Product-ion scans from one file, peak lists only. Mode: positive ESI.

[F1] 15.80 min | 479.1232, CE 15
74.9276 299
89.1165 326
95.9499 177
96.0761 168
105.9136 324
114.9572 290
191.9908 295
200.9139 170
243.8360 312
254.8898 205
257.9604 187
267.1236 428
268.1266 467
274.0597 303
303.0895 2978
303.1601 411
321.1014 9999
339.1120 1722
358.1136 317
363.1119 2098
379.3798 318
389.0935 373
393.1218 371
399.1105 348
417.1241 308
419.1017 3464
420.8588 299
479.1234 7538

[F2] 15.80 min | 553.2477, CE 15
89.8884 98
89.9783 171
99.8523 131
149.8092 153
194.1727 168
299.0972 165
315.9161 125
341.3513 167
343.7372 156
346.8334 151
361.0965 179
377.0865 304
378.1102 287
452.9002 174
466.6622 170
499.7629 188
553.2476 9999

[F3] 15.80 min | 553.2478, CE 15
79.8892 5458
140.1799 9110
250.7767 9027
260.8763 9057
272.8056 8783
304.8041 9823
439.1624 9999
444.3620 9569
519.4047 8681
541.7901 9467

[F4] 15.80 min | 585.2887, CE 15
93.0400 299
94.0910 284
133.9340 313
159.0228 547
170.0597 1747
171.0633 557
173.0630 507
178.2287 873
178.9824 627
189.8455 303
216.8834 494
328.7916 559
331.7126 494
341.0672 1551
411.6526 483
417.8717 538
418.1432 698
445.8249 515
446.4189 543
489.5373 602
518.4669 703
585.2877 9999

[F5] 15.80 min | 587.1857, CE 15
95.9086 336
113.0935 370
118.0313 534
143.8987 602
151.1728 568
165.0183 524
291.9648 547
400.3782 521
418.2703 560
509.7881 566
551.8694 611
587.1850 9999

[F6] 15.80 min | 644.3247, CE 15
114.0666 9999
531.2668 123
644.3243 467

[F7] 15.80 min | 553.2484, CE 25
56.0677 172
104.0583 100
114.0665 239
138.1689 204
141.9715 211
160.1852 139
280.9691 156
296.1386 202
343.7223 232
351.9478 203
360.1021 572
378.1123 640
429.8006 164
454.0298 177
495.2422 1340
553.2479 9999

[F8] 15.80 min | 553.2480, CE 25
60.9240 168
81.9628 162
88.1139 110
96.0550 87
105.1262 154
110.1306 88
114.0659 168
184.2194 157
221.0944 176
245.8512 147
249.0715 135
249.1619 88
250.0551 160
290.9784 96
311.9150 164
360.1014 418
377.1238 142
378.1124 890
478.2426 131
495.2426 222
526.4785 166
537.8085 137
553.2477 9999

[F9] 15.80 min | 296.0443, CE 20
56.9456 380
73.9403 740
81.1025 404
95.1062 416
149.8880 716
180.9798 1876
181.1603 757
194.9954 3491
198.9904 3033
201.0057 1070
208.0148 2624
209.0114 842
210.8654 788
213.0058 2104
219.7823 788
227.0954 664
232.9285 904
234.9388 906
252.0404 4631
255.0176 4945
255.0315 1188
255.0547 2363
272.8823 1050
273.0273 9999
273.0445 1251
273.0639 937
291.0370 1383

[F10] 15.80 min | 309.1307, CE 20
98.9562 196
101.9098 150
129.1211 192
151.0516 274
170.0601 341
193.1636 236
250.8554 140
273.8915 147
285.8734 175
291.1223 257
305.1439 227
309.1312 9999

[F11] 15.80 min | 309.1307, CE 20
50.9767 166
72.0183 170
83.9226 123
93.9472 91
94.9674 150
129.8836 171
149.9020 166
170.0603 282
183.0931 116
259.8131 143
263.1279 271
263.7329 173
278.0272 326
278.7710 163
290.0910 162
291.0899 262
309.1311 9999

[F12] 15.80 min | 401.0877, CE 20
112.9351 436
144.9706 533
178.0457 496
196.8797 294
214.9178 512
220.0992 451
224.8425 247
225.1107 534
225.1472 1236
232.9282 868
236.2274 231
243.0676 1629
267.0675 613
271.0628 1193
282.9306 443
285.0785 9613
285.0991 588
297.0790 2986
299.0580 483
306.7168 260
313.0731 1121
325.0736 1747
337.0742 529
339.0903 447
341.0682 1540
341.0902 500
343.0843 597
355.0828 642
367.8011 415
371.0795 1126
383.1343 550
401.0897 9999

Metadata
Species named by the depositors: Homo sapiens
Title: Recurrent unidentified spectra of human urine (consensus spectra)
